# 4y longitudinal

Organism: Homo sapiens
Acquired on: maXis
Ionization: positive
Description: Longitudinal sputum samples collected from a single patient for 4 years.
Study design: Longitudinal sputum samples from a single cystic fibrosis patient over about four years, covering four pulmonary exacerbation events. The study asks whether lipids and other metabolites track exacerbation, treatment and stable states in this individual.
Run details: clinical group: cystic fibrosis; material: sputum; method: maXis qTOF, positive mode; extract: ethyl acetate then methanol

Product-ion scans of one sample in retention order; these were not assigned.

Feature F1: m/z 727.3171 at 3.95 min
720.8874(33.6)
679.6081(32.0)
658.8296(25.0)
630.4285(25.0)
614.7714(28.1)
563.8988(27.3)
549.7726(26.6)
531.2516(27.0)
342.2180(26.2)
264.1445(31.6)
263.1384(100.0)
229.1592(41.8)
136.0765(35.2)
132.0975(24.6)

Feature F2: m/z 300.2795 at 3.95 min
276.1483(42.6)
263.7303(47.3)
257.2484(45.3)
248.9486(43.2)
243.9045(46.6)
236.9552(41.9)
236.1685(45.9)
221.9312(68.9)
213.9411(52.1)
211.9315(58.1)
187.0932(48.0)
140.1444(100.0)
119.0247(41.2)
113.1074(40.6)

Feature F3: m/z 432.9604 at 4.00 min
430.7291(58.1)
428.8559(59.8)
375.6689(57.1)
361.1386(59.8)
355.8631(57.1)
351.1558(58.9)
319.1259(60.7)
304.0827(58.1)
297.1093(67.9)
274.9128(57.1)
274.1148(58.1)
166.0876(100.0)
120.0816(86.6)
116.0750(74.1)

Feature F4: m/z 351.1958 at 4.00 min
324.1466(100.0)
321.9147(82.5)
308.9129(72.2)
296.1585(60.3)
291.9621(60.3)
269.9232(88.9)
261.9106(69.8)
256.8910(60.3)
235.8933(61.9)
228.0669(60.3)
210.9707(57.1)
183.0699(51.6)
130.0647(62.7)
110.0704(72.2)

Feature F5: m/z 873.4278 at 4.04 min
756.3377(28.9)
681.4875(32.5)
644.2573(100.0)
643.2598(97.9)
573.2186(44.8)
572.2189(84.0)
541.2986(28.9)
502.1782(29.9)
501.1890(83.0)
473.1877(41.7)
388.1041(32.0)
231.1663(34.5)
201.1240(28.9)
185.1736(35.1)

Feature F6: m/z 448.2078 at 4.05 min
442.8325(68.2)
436.7973(77.3)
436.7682(62.7)
417.8613(63.6)
403.1760(68.2)
382.3952(66.4)
378.8580(64.6)
368.1732(67.3)
358.9144(66.4)
344.3419(63.6)
302.1666(70.0)
237.0747(64.6)
191.1080(61.8)
120.0844(100.0)

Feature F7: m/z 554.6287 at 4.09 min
517.2981(28.3)
510.5131(23.4)
509.4986(22.7)
498.2797(28.6)
450.7833(22.0)
437.8253(21.1)
422.2297(21.7)
421.3714(24.3)
230.0782(100.0)
219.0746(21.1)
202.0794(26.3)
185.1681(24.3)
184.0676(21.4)
177.1115(21.7)

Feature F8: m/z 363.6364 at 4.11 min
348.1674(48.0)
324.8889(50.4)
319.3773(49.6)
312.3669(49.6)
310.1548(59.2)
302.8966(100.0)
298.0500(53.6)
290.9836(52.0)
284.0857(47.2)
281.8629(49.6)
268.9073(50.4)
196.0813(60.8)
182.0776(59.2)
130.0685(49.6)

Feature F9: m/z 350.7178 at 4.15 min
320.8800(23.8)
308.3734(21.0)
296.2146(21.9)
289.9151(20.1)
270.1914(21.3)
242.1507(29.3)
233.9015(21.6)
230.1908(24.7)
230.1243(33.8)
229.1162(82.6)
201.1243(100.0)
199.1812(20.4)
187.1095(25.0)
118.0882(27.1)

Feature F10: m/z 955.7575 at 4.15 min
954.0425(47.7)
891.5002(45.5)
867.9247(53.0)
775.7117(45.5)
761.9875(47.0)
751.3943(68.9)
729.3978(96.2)
627.0102(50.0)
584.2930(50.8)
583.2977(47.0)
488.3298(46.2)
458.2434(100.0)
423.7278(46.2)
341.1827(45.5)

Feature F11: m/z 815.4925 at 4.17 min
685.3895(49.8)
684.3978(47.5)
667.3698(29.3)
656.4191(27.8)
572.3121(31.3)
571.3079(72.2)
553.3014(100.0)
536.2587(34.7)
475.2806(26.2)
443.2542(31.7)
442.2678(27.8)
424.2610(28.2)
341.2220(39.0)
228.1375(82.2)

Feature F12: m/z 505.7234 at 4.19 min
505.7253(100.0)
497.2308(31.6)
485.2122(24.4)
456.6914(22.6)
456.1884(65.4)
447.1848(19.0)
433.1861(19.4)
428.7199(20.2)
427.2032(21.8)
406.8969(16.8)
388.8960(17.6)
386.7586(18.0)
369.6928(30.2)
273.1404(16.2)

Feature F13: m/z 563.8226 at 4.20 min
536.1804(51.7)
498.4777(46.3)
397.2547(69.8)
388.9028(66.5)
379.2437(100.0)
352.2041(51.7)
351.7042(46.3)
342.6926(46.3)
341.3938(61.8)
302.1679(56.4)
274.8963(49.7)
263.1355(46.3)
233.1138(71.8)
173.1295(46.3)

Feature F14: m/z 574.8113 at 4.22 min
574.8089(100.0)
573.2766(17.6)
541.3820(16.0)
525.7725(21.4)
525.2733(14.7)
505.1626(16.9)
484.8046(15.4)
479.3076(14.0)
474.2884(16.9)
441.2968(18.5)
413.2444(16.9)
284.1528(14.0)
263.1101(16.7)
130.0491(14.0)

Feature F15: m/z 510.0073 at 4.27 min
498.7208(39.4)
496.7260(56.9)
481.7770(36.9)
455.8299(41.9)
446.8706(58.7)
445.2439(43.8)
413.2671(43.1)
404.3597(40.6)
389.9040(43.8)
388.9011(100.0)
360.3599(46.9)
229.1592(48.8)
210.1476(36.9)
173.0666(36.3)

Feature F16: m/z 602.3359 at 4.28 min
600.2030(40.0)
577.9697(41.3)
518.5259(46.9)
493.8294(40.6)
476.4536(44.4)
473.8767(51.9)
469.4723(41.3)
464.3419(50.6)
424.2195(41.3)
401.7346(40.6)
244.1346(43.8)
229.1532(43.8)
187.1095(68.8)
120.0821(100.0)

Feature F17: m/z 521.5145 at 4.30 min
463.6646(56.9)
456.7950(62.6)
451.4786(54.5)
427.3282(50.4)
424.4761(58.5)
418.2193(52.8)
413.2849(50.4)
398.8319(56.9)
388.9025(100.0)
379.8930(56.1)
378.1417(59.3)
247.1039(50.4)
237.1268(50.4)
207.1034(53.7)

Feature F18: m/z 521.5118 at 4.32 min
507.9980(33.8)
498.9863(35.9)
498.4916(34.4)
453.0002(32.3)
451.4913(100.0)
446.8369(31.8)
443.4651(31.3)
429.7590(32.3)
424.4738(31.3)
399.6830(33.8)
395.4884(46.7)
390.8359(35.4)
348.9738(31.8)
312.3739(31.8)

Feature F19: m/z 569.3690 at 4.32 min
470.2662(10.7)
457.3192(13.1)
455.3177(11.8)
440.3288(15.4)
389.7703(15.4)
342.2055(22.9)
328.2271(9.8)
327.2424(11.8)
242.1501(23.5)
230.1597(27.3)
229.1577(100.0)
229.1216(47.8)
202.1296(10.2)
201.1222(24.2)

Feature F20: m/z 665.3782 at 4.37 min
665.3717(53.9)
594.8177(57.4)
550.7670(55.7)
537.2731(66.9)
524.7879(54.8)
519.2785(61.7)
486.8181(53.9)
442.2589(60.9)
435.0853(58.3)
249.1291(60.0)
216.0685(53.0)
201.1212(100.0)
173.1306(54.8)
116.0686(54.8)

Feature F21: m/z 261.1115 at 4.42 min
236.9506(91.8)
230.9300(67.3)
219.9237(46.9)
218.9379(100.0)
201.9292(61.9)
200.9320(90.5)
194.9117(70.8)
164.9252(59.2)
158.9836(49.7)
157.9114(51.0)
154.9543(45.6)
142.9837(45.6)
124.9726(89.1)
106.9660(47.6)

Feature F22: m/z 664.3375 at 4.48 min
623.2733(53.2)
572.2901(66.1)
569.6460(51.4)
546.2272(51.4)
530.4033(56.9)
518.3855(54.2)
502.7902(59.6)
466.8026(52.3)
465.9000(51.4)
453.8647(56.0)
422.2461(100.0)
391.3593(63.3)
198.0845(55.0)
132.0975(53.2)

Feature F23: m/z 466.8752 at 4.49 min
379.2029(36.3)
377.6968(37.7)
373.3965(42.2)
370.8839(100.0)
370.6863(34.8)
354.8748(42.7)
315.8447(33.8)
314.6856(41.2)
277.1580(30.9)
259.1089(34.8)
254.0663(30.9)
169.1331(42.7)
120.0757(32.8)
111.0929(31.9)

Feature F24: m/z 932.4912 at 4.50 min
932.4975(100.0)
838.0669(18.0)
824.3650(16.9)
789.1781(17.6)
698.1723(18.7)
509.2862(16.6)
474.7566(20.9)
474.7250(31.3)
428.9013(20.1)
398.2320(16.2)
388.1062(18.7)
257.1176(18.7)
191.0117(18.0)
175.1017(28.8)

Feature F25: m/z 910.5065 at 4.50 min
746.6176(19.8)
713.2186(20.1)
683.3745(26.3)
682.3647(55.4)
655.3638(20.4)
654.3569(43.1)
583.2838(30.8)
487.2462(34.4)
486.2402(46.1)
458.2419(38.0)
425.2743(50.3)
229.1508(100.0)
197.1277(18.3)
169.1362(53.6)

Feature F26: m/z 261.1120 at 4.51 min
254.9582(82.0)
252.9034(27.7)
238.9480(44.9)
236.9497(100.0)
234.9619(23.2)
218.9330(46.8)
217.9272(28.5)
214.9498(24.0)
201.9236(25.1)
200.9259(89.2)
184.9786(24.0)
168.9365(25.9)
163.9631(23.6)
134.9418(31.8)

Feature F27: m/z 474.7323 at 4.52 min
474.7335(100.0)
420.1860(14.9)
419.1822(23.8)
418.6942(42.7)
418.1924(55.7)
409.1804(23.2)
401.9142(14.9)
370.1671(14.9)
369.6652(21.2)
361.1613(21.8)
346.6618(35.9)
345.6810(19.4)
334.9926(15.7)
179.1249(16.1)

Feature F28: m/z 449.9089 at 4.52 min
438.7294(70.5)
432.8772(35.8)
422.7493(35.3)
414.8562(35.3)
407.7003(35.3)
404.8481(37.0)
389.1966(37.0)
385.8589(37.0)
360.8399(35.3)
357.1934(45.1)
331.6860(36.4)
288.0577(37.0)
229.1231(39.3)
201.0712(100.0)

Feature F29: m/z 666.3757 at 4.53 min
666.3766(79.4)
602.2624(55.9)
555.3221(77.9)
472.2665(100.0)
464.2506(61.0)
361.1953(44.8)
359.1725(73.5)
351.2080(47.8)
263.1392(47.1)
246.0906(99.3)
212.1169(52.2)
201.1309(49.3)
173.1347(48.5)
143.0837(53.7)

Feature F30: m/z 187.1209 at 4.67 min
184.9663(40.8)
175.0253(40.0)
150.9742(40.8)
144.9011(39.2)
143.9931(82.3)
135.9766(57.7)
134.9792(100.0)
133.9775(55.4)
126.9718(47.7)
125.9892(41.5)
116.9364(81.5)
104.9971(41.5)
104.9542(58.4)
97.9886(52.3)

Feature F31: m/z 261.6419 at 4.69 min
254.9538(27.0)
253.1408(22.1)
252.9255(27.7)
237.9300(23.9)
236.9493(100.0)
221.9234(23.2)
220.9520(21.4)
218.9404(64.7)
210.1476(22.5)
200.9259(55.7)
199.9291(21.1)
199.1475(22.1)
182.9406(26.0)
119.0225(25.3)

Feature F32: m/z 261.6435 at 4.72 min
254.9595(63.9)
236.9495(100.0)
231.9424(26.4)
218.9349(52.5)
212.9438(25.7)
212.9177(28.2)
209.9544(23.9)
200.9260(68.2)
196.9517(25.0)
175.9296(23.9)
157.9214(25.7)
143.9986(37.9)
133.9791(24.6)
124.9682(33.6)

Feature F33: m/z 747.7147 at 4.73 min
728.7369(51.2)
647.3759(56.1)
605.5490(56.1)
576.8173(47.1)
571.1956(49.6)
562.2035(54.5)
557.7812(48.8)
522.3079(48.0)
463.2276(65.0)
429.2393(58.5)
246.0936(100.0)
215.1363(53.7)
203.1301(47.1)
203.0592(52.8)

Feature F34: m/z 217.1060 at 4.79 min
202.9685(46.2)
200.9462(100.0)
199.9882(49.6)
191.9481(64.7)
182.9918(45.4)
178.9225(44.5)
177.9787(44.5)
176.9977(47.9)
174.9715(49.6)
173.9291(46.2)
156.9201(60.5)
152.9516(40.3)
119.9274(38.6)
100.9940(42.0)

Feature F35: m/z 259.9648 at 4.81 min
254.9580(27.0)
236.9471(100.0)
222.8880(24.3)
218.9379(62.0)
216.9268(21.0)
201.9232(21.3)
200.9282(86.0)
194.9090(33.0)
182.9810(22.0)
177.9840(23.0)
165.9030(23.3)
159.1217(21.0)
147.9596(19.7)
142.9885(22.3)

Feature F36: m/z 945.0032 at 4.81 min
945.0065(100.0)
858.0676(48.8)
835.1139(44.8)
809.6431(43.2)
792.6483(46.4)
739.2185(47.2)
715.3249(57.6)
686.1871(50.4)
505.3013(44.8)
483.2852(48.8)
455.2905(60.8)
401.2442(69.6)
228.1842(46.4)
120.0844(52.0)

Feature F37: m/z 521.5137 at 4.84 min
519.8184(38.5)
519.2513(41.6)
507.5010(53.4)
498.4964(66.5)
453.4917(47.8)
448.8375(42.2)
446.7924(47.2)
443.0126(38.5)
442.4981(100.0)
427.8592(37.9)
416.8367(46.0)
399.0466(39.7)
392.2063(39.1)
140.1493(40.4)

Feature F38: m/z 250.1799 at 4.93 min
209.9544(100.0)
201.9547(85.2)
200.9505(76.6)
188.1154(86.4)
188.0117(80.3)
184.9659(79.0)
179.9275(83.9)
179.0609(77.8)
172.9713(95.0)
171.9218(74.1)
161.0531(72.9)
128.9846(100.0)
127.1289(71.6)
107.9997(81.5)

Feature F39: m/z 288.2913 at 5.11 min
288.2922(100.0)
248.9281(26.8)
243.9481(28.1)
234.8552(26.8)
230.9382(54.5)
222.9220(26.0)
212.9293(28.9)
191.9509(36.6)
185.9001(31.1)
174.8952(28.9)
140.0268(27.7)
120.1215(27.2)
120.1000(66.8)
110.0758(27.2)

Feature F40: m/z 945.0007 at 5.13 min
945.0065(100.0)
838.6143(47.5)
804.7408(35.6)
795.7386(39.0)
784.1376(39.0)
747.6758(71.2)
731.7971(37.3)
722.6251(40.7)
559.9642(32.2)
549.3341(46.6)
537.2178(40.7)
344.1647(35.6)
199.1784(37.3)
181.0987(52.6)

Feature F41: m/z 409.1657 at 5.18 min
409.1644(100.0)
380.8518(9.6)
370.8831(16.9)
366.8645(9.7)
352.8715(29.0)
351.8946(10.0)
350.8736(13.6)
342.2585(10.2)
322.8689(9.2)
317.8995(9.1)
310.9116(13.0)
299.8955(10.2)
292.9055(11.7)
194.9514(10.3)

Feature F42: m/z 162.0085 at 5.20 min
142.9814(98.4)
136.9377(29.6)
135.1110(29.6)
133.9787(100.0)
133.1013(32.3)
124.9769(62.4)
121.0897(34.9)
121.0644(38.7)
116.9307(58.1)
115.9662(54.8)
106.9639(35.5)
101.9491(33.9)
98.9623(39.3)
97.9586(37.1)

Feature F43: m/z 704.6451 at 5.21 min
645.0162(37.8)
644.0122(100.0)
625.2523(44.6)
615.2255(45.3)
612.8041(41.9)
608.7807(40.6)
579.0564(39.9)
573.2046(41.2)
533.7959(37.2)
501.2696(41.2)
466.2806(35.1)
340.1520(45.9)
192.1274(45.9)
177.1142(35.1)

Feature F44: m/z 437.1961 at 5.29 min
437.1976(100.0)
395.8527(15.5)
393.8293(16.8)
379.8853(18.8)
378.8774(21.0)
369.8630(14.1)
350.8762(16.1)
348.8533(16.3)
340.2144(13.9)
266.1404(15.0)
233.1047(13.9)
224.8952(15.2)
217.9155(13.7)
213.1123(14.8)

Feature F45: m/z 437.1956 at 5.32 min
437.1992(100.0)
404.8561(35.0)
381.8584(37.8)
367.3602(41.8)
357.8633(35.0)
344.8592(41.8)
342.8700(38.4)
328.8757(37.8)
328.3851(38.4)
319.8791(45.8)
307.8529(36.2)
256.8783(33.9)
201.0055(34.5)
194.9459(34.5)

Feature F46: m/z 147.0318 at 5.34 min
142.9837(38.8)
142.0239(40.1)
135.1040(37.5)
133.9788(44.7)
124.0156(48.7)
120.9365(22.4)
120.0779(34.2)
116.9246(34.2)
107.0072(36.2)
106.9649(42.1)
106.0057(100.0)
98.9564(27.6)
97.9532(41.5)
88.9517(21.7)

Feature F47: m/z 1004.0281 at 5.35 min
1002.4760(27.1)
945.0098(22.0)
944.0037(100.0)
905.6091(21.1)
887.5471(43.1)
836.0631(28.9)
824.2108(23.9)
806.6841(32.6)
789.1949(21.1)
762.7514(21.6)
759.7039(23.4)
599.7253(21.1)
494.2585(23.9)
277.1580(31.2)

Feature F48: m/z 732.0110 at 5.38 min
662.3232(42.4)
650.7324(43.2)
649.2204(53.0)
598.2738(56.1)
574.7781(44.7)
563.9697(48.5)
554.7958(50.0)
328.1924(47.7)
316.1702(37.9)
270.1195(40.9)
200.1824(44.7)
184.0757(42.4)
136.0751(100.0)
102.0629(46.2)

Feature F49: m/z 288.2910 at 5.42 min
265.0863(50.4)
261.9232(52.0)
244.9411(54.3)
244.9296(47.2)
240.9175(44.9)
230.9375(100.0)
226.9083(50.4)
213.0833(46.5)
203.9130(48.0)
165.8902(53.6)
164.9482(52.7)
163.0774(59.9)
160.9899(47.2)
134.9423(49.6)

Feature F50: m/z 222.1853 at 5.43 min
203.9166(24.2)
188.9708(21.1)
176.9831(32.3)
162.9224(21.1)
159.9689(21.4)
158.9708(100.0)
140.9606(69.5)
138.9620(43.2)
135.9428(19.7)
134.9458(46.0)
122.9506(54.1)
116.9312(39.3)
94.9452(23.2)
88.0138(24.6)

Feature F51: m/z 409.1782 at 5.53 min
409.1813(100.0)
370.8841(30.3)
368.8876(30.0)
350.8742(35.6)
342.2475(23.2)
330.8674(31.1)
304.8328(27.7)
300.8568(25.1)
297.8885(23.2)
289.9084(25.9)
275.1307(24.0)
252.9382(26.2)
195.8807(24.7)
121.1029(24.0)

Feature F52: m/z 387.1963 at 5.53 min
342.9437(10.3)
339.3817(9.2)
327.8768(10.1)
311.8782(9.1)
285.8798(9.2)
275.0724(15.3)
267.9096(9.1)
262.8971(9.2)
231.0784(13.1)
227.0485(21.8)
193.0312(9.2)
176.0222(14.2)
175.0171(100.0)
147.1156(10.0)

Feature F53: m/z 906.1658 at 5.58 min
901.3619(38.0)
898.8183(29.1)
896.9457(42.4)
854.7362(31.0)
812.1424(57.6)
795.8284(30.4)
780.3971(34.2)
718.6929(33.5)
607.3165(35.4)
586.3346(34.8)
583.3361(28.5)
499.2942(37.4)
242.1522(34.8)
229.1579(100.0)

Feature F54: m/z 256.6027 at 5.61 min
234.9407(66.0)
234.0659(32.0)
232.9323(64.5)
222.0124(28.9)
214.9180(39.1)
156.0473(37.5)
155.0022(92.2)
147.0373(32.4)
137.0868(31.2)
135.0797(100.0)
134.0674(29.7)
119.0826(37.9)
110.9755(57.8)
107.0844(59.4)

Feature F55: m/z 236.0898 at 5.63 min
216.9462(37.2)
200.9463(39.5)
198.9145(52.3)
193.9579(38.4)
188.9681(37.2)
181.0666(39.0)
178.0583(37.2)
174.9595(42.4)
169.0529(37.2)
155.9206(43.0)
135.0816(97.1)
133.0393(44.8)
107.0859(100.0)
105.0725(42.4)

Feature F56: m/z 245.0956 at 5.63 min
191.9453(16.4)
181.0692(26.6)
158.9962(29.7)
152.9861(15.7)
143.9953(21.0)
142.0429(15.7)
140.9847(20.3)
135.0823(73.6)
123.0389(16.6)
114.0406(20.1)
110.9745(25.8)
107.0857(100.0)
105.0324(16.4)
98.9744(23.1)

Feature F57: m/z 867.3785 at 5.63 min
772.2568(4.0)
753.6928(4.0)
738.7370(3.7)
721.2509(4.0)
698.7877(4.9)
693.6467(4.4)
659.6472(3.7)
455.1754(19.7)
454.1706(28.3)
453.1718(100.0)
438.2150(4.5)
437.2259(4.1)
187.1422(3.6)
187.1096(3.6)

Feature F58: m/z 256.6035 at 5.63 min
252.9556(48.0)
231.9318(37.4)
203.9261(36.9)
198.9173(49.0)
197.0635(41.3)
173.0152(37.4)
158.9987(52.9)
158.9319(39.3)
154.9989(36.9)
136.0881(38.4)
135.0803(100.0)
128.9836(44.2)
119.0839(54.8)
110.9773(47.1)

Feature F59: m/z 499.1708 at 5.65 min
497.2363(19.8)
478.8329(21.6)
438.1889(19.2)
437.1951(100.0)
378.8503(20.7)
372.8314(18.9)
365.0933(33.7)
322.8653(18.9)
275.0581(19.5)
269.0665(26.0)
233.0443(31.7)
185.0180(28.7)
155.0039(18.9)
124.9921(32.5)

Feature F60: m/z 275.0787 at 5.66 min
259.9335(43.9)
247.1352(50.9)
235.9470(68.8)
234.9476(40.5)
232.9301(47.4)
230.9292(79.8)
222.9921(42.8)
210.9533(63.0)
149.0510(43.9)
135.0809(100.0)
134.9440(41.0)
110.9775(56.6)
107.0848(73.4)
99.9856(54.9)

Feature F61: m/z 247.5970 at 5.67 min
237.2800(22.5)
191.9374(28.9)
185.0084(28.4)
181.0773(21.4)
177.0104(43.5)
173.9327(22.5)
158.9968(51.4)
140.9870(33.7)
135.0815(100.0)
134.0322(32.6)
119.0845(25.9)
110.9763(23.3)
107.0858(78.4)
98.9746(43.5)

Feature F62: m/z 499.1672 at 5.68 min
489.1790(27.9)
453.1644(37.1)
438.1970(45.6)
437.1966(100.0)
365.0935(26.9)
338.1033(32.8)
337.0942(30.2)
293.0793(25.9)
259.0723(33.8)
251.0593(24.3)
247.0602(26.6)
233.0500(25.9)
217.0555(26.2)
124.9905(37.7)

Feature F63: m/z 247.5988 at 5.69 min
245.0497(13.9)
232.9365(14.4)
190.0832(13.7)
186.9381(12.9)
182.9353(12.8)
181.0692(12.8)
167.0148(12.8)
158.9961(14.4)
140.9884(61.0)
135.0813(100.0)
125.0283(12.9)
108.0907(14.2)
107.0842(42.5)
98.9749(17.2)

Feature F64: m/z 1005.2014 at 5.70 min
944.9725(49.1)
943.9971(57.9)
914.9883(44.7)
905.6212(60.5)
849.6179(51.8)
822.6917(43.0)
703.2825(43.8)
514.2403(47.4)
513.2485(51.8)
437.1884(50.0)
416.1625(43.0)
414.1700(45.6)
283.1321(100.0)
136.0779(53.5)

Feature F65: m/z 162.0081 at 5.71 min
160.1023(40.4)
148.1120(37.1)
146.0774(37.1)
133.9781(100.0)
127.9413(39.7)
124.9717(50.3)
122.0157(41.7)
121.0897(47.7)
120.0779(41.7)
118.0704(41.1)
116.9343(37.1)
104.0073(70.2)
97.9571(41.1)
88.9536(82.8)

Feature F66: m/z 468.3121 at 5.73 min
468.3134(100.0)
450.3076(31.1)
388.8916(34.5)
370.8909(20.1)
354.8314(13.7)
350.8687(13.3)
313.8918(18.2)
300.9086(13.3)
268.1149(15.0)
230.1485(13.9)
185.0744(13.3)
184.0744(73.4)
109.1028(13.5)
104.1069(47.3)

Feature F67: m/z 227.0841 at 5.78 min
225.2057(54.5)
221.0290(50.0)
203.9422(50.7)
200.0023(51.5)
168.0452(49.2)
149.0510(52.2)
143.9994(100.0)
140.9232(52.2)
135.0817(91.1)
105.9352(51.5)
105.0705(94.0)
98.9760(56.0)
97.9965(53.7)
91.0508(54.5)

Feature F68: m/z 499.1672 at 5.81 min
471.1775(100.0)
437.1963(87.1)
395.8844(36.3)
366.0968(42.1)
355.1084(41.7)
337.0985(79.2)
319.0872(59.6)
233.0528(52.1)
231.0235(78.8)
215.0402(58.7)
203.0260(39.2)
191.0377(38.7)
158.9962(44.2)
110.9739(59.2)

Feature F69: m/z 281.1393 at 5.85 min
269.9232(100.0)
258.8853(43.3)
258.0503(45.4)
230.9312(44.7)
222.9415(47.5)
194.9514(45.4)
161.9966(44.7)
156.9550(43.3)
136.9308(43.3)
135.0778(45.4)
122.0465(41.8)
118.9226(54.6)
107.0843(68.1)
98.9861(41.1)

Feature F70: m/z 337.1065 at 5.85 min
330.9203(62.7)
296.9182(74.6)
294.9010(80.2)
292.9121(43.7)
276.8963(45.2)
272.8872(66.7)
269.9232(42.8)
258.8799(100.0)
250.9985(49.2)
249.9433(55.6)
224.9060(76.2)
181.1496(42.8)
180.9541(41.3)
159.9940(56.3)

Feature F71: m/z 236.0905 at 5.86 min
223.9203(70.3)
216.9361(65.3)
200.9227(66.4)
182.9331(80.2)
166.9994(65.3)
156.0473(77.2)
152.9615(71.3)
146.0485(64.4)
142.0477(68.3)
135.0807(94.0)
123.0379(63.4)
120.0234(79.2)
107.0861(94.0)
98.9750(100.0)

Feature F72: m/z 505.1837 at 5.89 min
438.2001(21.3)
437.1986(100.0)
429.8457(18.0)
424.8306(19.8)
390.9579(16.9)
386.8409(18.9)
367.3335(18.3)
303.1222(17.2)
297.9813(21.3)
293.9412(18.9)
247.0727(19.8)
246.9663(25.4)
201.0140(20.4)
129.0975(17.5)

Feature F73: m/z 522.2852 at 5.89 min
507.5003(17.5)
480.5067(24.8)
452.4963(20.3)
451.4879(18.1)
442.4964(19.0)
437.1938(25.1)
424.4820(18.1)
422.8395(19.0)
369.0520(17.5)
338.2838(26.7)
337.2757(100.0)
327.0988(18.4)
149.1288(18.1)
119.0841(17.1)

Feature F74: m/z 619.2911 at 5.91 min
619.2934(74.5)
552.5433(31.6)
457.2441(35.1)
440.2234(37.2)
439.2213(39.8)
437.2217(29.4)
361.2754(47.6)
337.2744(47.6)
287.2365(44.6)
283.0195(100.0)
277.2110(26.4)
203.1897(26.8)
175.1438(31.6)
161.1465(28.6)

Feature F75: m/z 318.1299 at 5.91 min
316.3255(100.0)
314.9403(41.8)
296.9188(39.0)
286.9307(33.3)
281.9129(33.3)
278.2990(42.9)
259.9239(33.3)
222.8970(33.9)
211.0603(33.9)
195.9057(38.4)
169.0526(32.2)
162.9385(33.9)
135.0786(33.3)
124.9927(39.6)

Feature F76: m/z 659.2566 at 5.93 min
638.2832(10.0)
581.9478(10.7)
539.2910(12.3)
520.2042(9.6)
507.0027(10.0)
499.2030(17.7)
498.2029(41.8)
497.2034(74.8)
480.8470(10.2)
480.1974(23.6)
479.1890(100.0)
469.4810(12.9)
437.1882(13.4)
302.9594(10.4)

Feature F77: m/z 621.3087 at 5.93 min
526.3364(32.6)
495.7906(31.8)
476.7969(31.8)
393.9780(30.1)
362.2780(53.8)
361.2769(100.0)
282.9029(27.1)
269.2228(47.9)
261.0484(29.7)
241.1585(27.5)
173.0235(50.0)
171.1138(38.5)
155.0116(45.3)
145.1027(27.1)

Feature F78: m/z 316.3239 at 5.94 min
316.3213(100.0)
298.3130(55.5)
297.9160(38.7)
282.8661(29.3)
281.9129(33.5)
245.9166(38.2)
230.9372(30.9)
216.9192(36.6)
214.9157(36.1)
186.9299(31.9)
169.1047(38.2)
140.9185(31.9)
134.9421(29.8)
131.0998(28.3)

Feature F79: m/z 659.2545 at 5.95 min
540.4933(33.3)
532.7711(43.9)
530.7655(53.4)
506.7832(30.2)
498.1961(35.4)
497.2011(83.1)
480.1905(50.2)
479.1919(100.0)
466.1535(35.4)
425.3353(33.9)
386.1209(33.9)
335.9440(31.7)
120.0822(36.0)
102.0669(31.7)

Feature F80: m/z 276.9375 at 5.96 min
269.0673(37.7)
249.1668(34.9)
212.0068(35.4)
194.9131(45.7)
185.9245(36.0)
184.8947(36.0)
183.8948(34.3)
181.0826(41.7)
180.9300(36.6)
152.9539(100.0)
136.9890(34.9)
122.9518(37.1)
119.0867(35.4)
116.9305(36.0)

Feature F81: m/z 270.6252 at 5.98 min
230.9299(55.2)
224.8936(46.9)
210.9649(67.6)
200.9096(53.8)
178.0555(50.3)
158.0090(50.3)
155.0012(96.5)
140.9862(60.7)
136.9295(61.4)
136.0839(57.9)
135.0816(100.0)
128.9824(64.2)
117.9955(44.8)
107.0867(100.0)

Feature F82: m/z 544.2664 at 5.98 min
483.2548(18.4)
457.2341(58.1)
360.2655(17.3)
339.9849(22.4)
338.2771(27.8)
337.2775(100.0)
318.1160(17.6)
306.9282(16.8)
234.0202(16.8)
171.1190(18.1)
164.9891(17.3)
146.9838(64.3)
135.1133(17.8)
104.1092(19.5)

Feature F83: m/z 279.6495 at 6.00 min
258.0471(24.0)
240.1008(77.1)
228.9741(24.9)
210.9708(26.0)
192.9592(44.1)
185.0768(33.5)
184.0745(100.0)
181.0283(52.2)
180.9608(44.8)
167.0417(28.1)
166.0650(26.9)
162.9466(54.5)
125.0018(71.7)
112.9927(43.9)

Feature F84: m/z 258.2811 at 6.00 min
252.9528(70.3)
237.9611(42.3)
236.9467(59.3)
234.9420(67.6)
228.9846(65.4)
222.9296(45.0)
218.9373(61.0)
212.9247(61.5)
200.9275(100.0)
193.0056(44.5)
192.9581(65.4)
162.9809(47.2)
154.9429(52.2)
136.9320(93.4)

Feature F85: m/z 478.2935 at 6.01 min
420.8446(15.7)
396.8630(16.3)
338.2799(25.4)
337.2748(100.0)
327.8840(14.8)
319.2682(14.0)
306.2768(18.8)
286.8869(15.3)
198.0565(23.5)
152.9541(13.4)
151.8264(14.0)
109.1050(22.1)
98.9960(13.6)
95.0874(25.8)

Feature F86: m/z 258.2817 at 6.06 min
258.2841(53.0)
254.9619(62.0)
252.9635(44.1)
237.9488(31.0)
236.9510(100.0)
218.9378(77.0)
206.1279(32.4)
200.9270(58.7)
198.9176(33.8)
196.9154(35.2)
158.9310(34.7)
135.0879(43.2)
135.0462(32.4)
133.9780(47.4)

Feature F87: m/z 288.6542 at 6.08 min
261.8913(36.1)
252.9617(57.2)
246.9028(43.3)
237.9926(62.8)
216.0861(35.0)
210.9666(52.2)
198.9716(38.3)
184.0770(69.4)
181.0269(100.0)
149.0121(35.0)
137.1264(35.5)
107.0854(35.0)
96.9806(35.5)
95.0888(38.3)

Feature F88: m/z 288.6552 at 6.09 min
258.0199(37.5)
256.0057(36.6)
252.9774(38.0)
233.0915(38.0)
212.9235(35.7)
210.9704(64.7)
192.9591(42.5)
184.0753(100.0)
180.9604(38.0)
177.0290(73.3)
147.1159(32.6)
125.0011(43.4)
120.9649(50.2)
112.9942(43.4)

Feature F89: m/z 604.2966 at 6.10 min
558.2776(73.2)
544.8141(32.1)
502.2641(52.1)
499.2143(69.9)
492.8172(28.7)
471.2463(39.2)
443.1919(49.8)
427.8468(43.1)
401.9701(32.1)
292.1526(31.6)
286.0548(28.7)
240.1027(28.2)
192.1853(33.0)
104.1081(100.0)

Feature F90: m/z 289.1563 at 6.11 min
234.9619(36.1)
231.8848(36.1)
230.9298(35.6)
228.9755(44.3)
211.9692(36.1)
201.9490(35.6)
198.9651(43.3)
192.9593(47.9)
190.9458(35.6)
164.0803(35.1)
136.9315(50.0)
124.9989(100.0)
105.1133(36.1)
104.1094(39.7)

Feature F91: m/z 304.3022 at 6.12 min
244.9251(53.3)
242.9234(47.4)
240.0317(43.8)
212.9206(46.7)
212.2402(100.0)
184.9326(50.3)
182.9353(49.6)
136.9299(75.9)
130.0673(51.1)
105.0725(45.3)
104.1058(52.5)
99.0554(46.0)
92.0586(56.9)
91.0538(67.9)
